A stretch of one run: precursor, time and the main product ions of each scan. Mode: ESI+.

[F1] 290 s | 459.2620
mz  Intensity
102.068  44
111.078  39
155.100  42
163.067  31
209.117  27
227.132  31
227.159  40
228.132  35
237.145  34
245.129  25
247.060  41
254.149  28
254.180  40
271.158  100
349.141  28
369.159  27
384.692  34
399.211  30
405.262  40
410.939  29
423.237  52
429.196  36
439.232  28
441.242  86
442.266  60
442.295  27
457.177  31
457.254  75

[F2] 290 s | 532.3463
mz  Intensity
133.088  32
168.109  39
177.110  31
190.117  60
199.126  35
207.142  33
243.156  33
265.161  32
273.829  36
294.824  41
319.145  37
369.699  35
380.173  34
381.155  32
381.400  47
419.305  36
421.806  35
424.685  31
428.685  40
430.735  35
433.892  40
439.725  38
468.890  50
479.508  38
527.965  35
528.966  33
529.348  100
530.359  44

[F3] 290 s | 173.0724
mz  Intensity
92.059  80
105.074  50
111.115  86
118.065  73
119.081  71
125.987  70
130.009  88
132.000  55
144.988  61
145.877  11
154.085  84
155.105  100
164.072  63
168.078  84
171.064  66

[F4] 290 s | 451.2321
mz  Intensity
124.078  46
133.086  65
177.115  58
181.027  68
209.114  46
227.120  49
229.056  48
231.139  47
265.158  46
273.154  46
277.149  56
308.228  48
312.197  46
321.367  46
323.236  54
331.149  48
348.713  68
367.944  52
371.262  55
393.079  48
413.015  47
428.182  47
430.273  53
433.242  48
445.931  70
448.288  100
449.266  97
451.227  65

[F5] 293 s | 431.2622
mz  Intensity
78.950  38
97.099  55
131.036  49
166.095  75
209.048  43
209.086  55
215.977  60
227.125  49
228.138  57
245.116  88
251.090  66
264.099  39
285.111  51
291.195  75
305.238  43
311.185  38
315.193  64
317.692  37
326.306  40
351.219  51
358.281  39
387.233  47
411.226  87
411.271  49
413.257  100
414.263  40
429.159  42
429.332  60

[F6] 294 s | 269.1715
mz  Intensity
155.102  19
162.090  4
207.913  37
209.106  19
209.146  25
219.896  28
221.040  28
221.105  51
223.130  55
223.175  23
224.071  24
224.137  27
226.212  44
229.216  21
239.135  32
245.957  4
251.172  35
267.156  100
267.194  28
269.173  84

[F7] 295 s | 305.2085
mz  Intensity
115.033  16
125.089  18
130.040  14
130.068  18
131.048  15
149.196  6
152.066  18
173.124  14
187.810  14
191.023  19
193.084  23
205.070  16
205.118  14
211.947  11
213.157  16
215.071  23
221.057  13
221.096  20
225.040  11
227.090  27
236.085  23
239.058  14
289.195  18
303.113  13
303.141  18
303.197  15
303.230  16
305.208  100

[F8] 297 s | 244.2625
mz  Intensity
109.954  5
140.091  14
142.113  17
152.142  10
158.206  11
159.121  21
171.121  12
187.938  16
190.012  21
200.130  15
201.142  13
204.088  20
204.142  12
205.989  14
207.171  19
209.160  16
226.081  15
234.166  2
244.262  100

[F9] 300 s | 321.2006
mz  Intensity
128.109  52
164.110  50
207.007  35
209.089  42
227.063  37
247.129  39
259.119  51
260.049  36
263.127  39
264.915  38
275.191  42
278.187  43
279.244  50
280.992  47
282.068  54
288.150  39
292.290  36
297.145  51
301.190  41
302.296  44
303.155  52
314.716  50
318.300  42
319.140  71
319.182  67
319.224  64
319.303  83
321.201  100

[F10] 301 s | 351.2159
mz  Intensity
136.036  21
149.125  26
189.136  36
205.116  28
211.062  28
213.989  23
219.182  26
227.144  33
229.071  37
233.068  32
256.047  18
273.033  30
280.066  38
289.189  35
291.155  43
297.197  29
304.112  35
306.202  26
309.061  40
321.157  33
323.154  29
331.109  42
333.191  63
335.185  32
335.243  22
349.204  100
349.245  26
351.215  98

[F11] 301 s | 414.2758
mz  Intensity
107.085  58
119.083  59
140.108  64
148.116  65
194.178  73
209.112  62
239.064  59
240.161  64
241.034  82
246.138  61
261.029  65
266.141  73
282.118  62
319.205  65
320.173  73
321.168  95
336.228  82
337.137  100
353.229  83
354.014  65
354.116  68
361.252  64
371.945  80
380.255  59
393.182  58
411.254  74
411.306  64
411.359  65

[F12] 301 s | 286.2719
mz  Intensity
123.034  54
130.054  38
136.955  50
153.964  33
173.108  35
180.978  42
182.234  41
185.996  39
186.115  33
194.164  40
216.073  36
225.220  34
226.245  41
227.186  43
235.202  42
237.865  39
239.970  52
243.233  70
244.265  33
245.031  32
249.038  36
255.741  35
263.256  40
268.262  53
269.277  59
270.277  100
271.280  32
284.177  47

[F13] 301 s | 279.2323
mz  Intensity
114.110  48
117.070  51
153.025  54
163.074  39
175.146  43
194.103  57
219.799  7
225.163  31
244.044  33
263.230  40
277.176  100

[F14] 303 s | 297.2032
mz  Intensity
107.083  31
119.087  34
136.143  32
140.108  28
173.106  28
175.115  35
180.997  27
223.128  35
224.006  26
237.166  30
239.235  100
252.097  32
253.198  47
255.028  40
257.245  38
258.252  30
259.209  38
264.779  28
265.181  33
271.060  25
275.138  31
275.258  28
276.152  38
279.219  35
281.239  24
295.128  28
295.159  28
297.202  64

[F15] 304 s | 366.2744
mz  Intensity
95.060  25
110.068  46
112.923  19
123.049  21
123.084  21
142.077  23
147.115  30
156.074  33
165.124  16
168.086  27
183.075  23
195.030  20
207.144  23
225.067  25
236.091  19
240.167  33
245.018  26
255.159  25
277.000  15
291.080  15
321.285  21
326.259  28
327.195  22
348.250  19
349.245  18
364.212  19
364.250  20
366.277  100

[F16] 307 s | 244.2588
mz  Intensity
98.977  78
112.022  79
115.033  64
130.084  16
142.134  53
147.127  84
180.072  84
187.873  10
193.156  67
194.117  21
205.119  66
209.117  86
209.137  79
214.187  100
218.888  9
225.151  66
227.096  81
229.023  47

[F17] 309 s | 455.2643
mz  Intensity
139.075  27
160.124  29
163.110  25
171.137  32
176.061  33
227.136  23
237.095  29
292.178  23
303.127  27
305.217  25
323.186  28
325.132  35
326.162  33
348.308  25
396.174  35
397.221  33
411.221  29
412.118  33
414.270  27
420.912  30
434.249  29
439.186  25
441.266  24
453.168  38
453.243  29
453.250  37
453.376  25
455.259  100

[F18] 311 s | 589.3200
mz  Intensity
119.095  25
125.097  51
126.088  26
135.003  25
139.075  23
144.089  24
153.069  23
155.102  23
167.115  28
172.104  27
211.018  25
213.116  51
222.792  24
227.125  55
330.302  24
365.193  39
375.203  23
383.202  26
389.225  25
398.219  37
401.217  100
401.306  27
433.147  24
435.943  24
479.233  33
553.304  35
571.310  63
572.311  24

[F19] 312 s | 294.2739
mz  Intensity
142.125  27
146.076  22
159.076  17
159.961  22
160.087  18
160.135  100
171.106  19
174.084  17
175.065  18
179.077  26
179.140  19
184.103  19
197.137  33
207.019  17
209.046  22
210.224  18
226.111  18
234.967  21
250.107  24
255.232  17
258.710  24
274.257  24
275.165  25
277.214  20
278.994  18
279.194  17
292.168  25
292.222  23

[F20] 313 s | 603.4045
mz  Intensity
125.095  21
145.104  21
146.117  21
170.126  24
171.102  37
197.109  21
209.120  21
227.133  38
245.139  36
252.106  24
323.193  21
330.313  21
335.200  21
413.217  38
415.227  20
415.296  21
424.009  26
452.254  25
504.698  25
583.323  100
584.323  41
584.368  36
586.320  29
587.360  22
600.845  25
601.325  30
601.378  29
601.690  25

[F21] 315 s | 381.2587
mz  Intensity
110.069  31
127.116  37
129.032  42
200.150  34
211.134  44
227.228  22
243.028  19
248.112  19
267.122  30
271.001  27
283.115  30
287.080  32
287.111  36
289.753  14
301.218  44
317.203  39
319.180  31
320.191  19
328.914  12
335.189  41
337.159  35
346.224  31
363.218  37
365.254  36
374.756  12
379.245  64
379.293  31
381.258  100

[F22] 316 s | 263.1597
mz  Intensity
149.994  7
174.988  31
191.032  45
200.090  38
201.165  30
205.059  39
221.040  27
226.850  21
244.996  31
252.157  46
261.010  29
261.125  100
261.146  42
263.163  46

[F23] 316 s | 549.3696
mz  Intensity
114.098  32
119.085  32
133.097  38
146.098  38
149.016  34
167.115  31
223.184  33
253.144  35
267.152  31
277.142  29
307.195  29
313.182  34
321.121  31
351.219  39
390.212  32
462.255  31
479.238  34
494.356  31
515.323  31
517.286  34
518.998  32
546.307  34
547.239  31
547.271  43
547.307  68
547.356  34
547.385  43
549.377  100

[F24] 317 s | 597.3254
mz  Intensity
146.095  32
151.071  28
166.090  25
168.104  34
173.093  24
179.037  26
183.181  30
187.107  25
200.130  25
217.201  30
225.070  36
239.184  24
283.132  31
284.127  26
315.016  23
323.841  30
335.185  30
367.261  23
376.098  25
431.219  23
455.268  27
496.234  29
505.015  42
517.164  28
581.346  26
594.376  23
595.346  40
597.327  100

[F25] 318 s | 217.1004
mz  Intensity
95.058  70
148.017  83
151.007  55
157.101  54
174.920  55
176.926  14
186.112  100
189.040  32
207.099  59
214.202  58
215.047  52
215.193  73

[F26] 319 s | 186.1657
mz  Intensity
97.993  13
114.090  12
128.109  9
134.077  12
137.965  4
145.105  13
154.120  12
156.135  12
172.102  10
173.124  13
186.167  100

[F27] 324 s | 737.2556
mz  Intensity
124.968  22
134.093  32
137.060  20
177.029  24
177.111  22
179.104  20
179.144  24
205.136  25
253.093  22
259.084  23
279.846  22
283.289  26
288.163  21
349.059  22
393.185  20
401.261  21
421.222  24
423.083  24
494.781  21
529.108  21
644.361  20
666.376  23
685.886  30
733.491  36
734.420  20
735.382  27
735.425  25
737.256  100

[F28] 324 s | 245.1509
mz  Intensity
144.988  16
154.162  7
175.152  16
185.149  17
190.086  15
195.136  11
201.054  23
203.032  16
204.000  16
207.139  14
211.267  24
214.109  22
217.031  5
243.094  18
245.151  100

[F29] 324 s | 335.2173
mz  Intensity
177.125  14
205.116  6
207.130  8
245.003  11
249.097  15
250.113  6
259.167  12
263.007  10
264.750  11
275.035  11
277.155  16
288.160  17
289.073  12
289.103  13
289.219  14
299.972  11
305.185  18
317.153  4
319.209  17
333.175  13
333.211  15
333.242  11
335.221  100

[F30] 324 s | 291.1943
mz  Intensity
112.118  34
122.104  27
135.068  40
137.171  38
146.124  30
160.131  72
177.127  38
185.112  37
188.064  37
189.023  27
241.269  22
246.738  12
253.264  23
254.234  37
257.111  21
270.274  23
271.204  17
271.282  100
272.290  35
273.217  57
274.198  17
275.026  16
275.210  25
288.292  24
289.079  22
289.295  49

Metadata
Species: Homo sapiens
MS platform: maXis
Study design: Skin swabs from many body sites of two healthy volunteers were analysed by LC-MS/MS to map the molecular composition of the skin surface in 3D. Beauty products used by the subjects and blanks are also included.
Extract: ethanol-water (1:1)
Method: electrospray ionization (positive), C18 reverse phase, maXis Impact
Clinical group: healthy
Material: skin swab
Dataset: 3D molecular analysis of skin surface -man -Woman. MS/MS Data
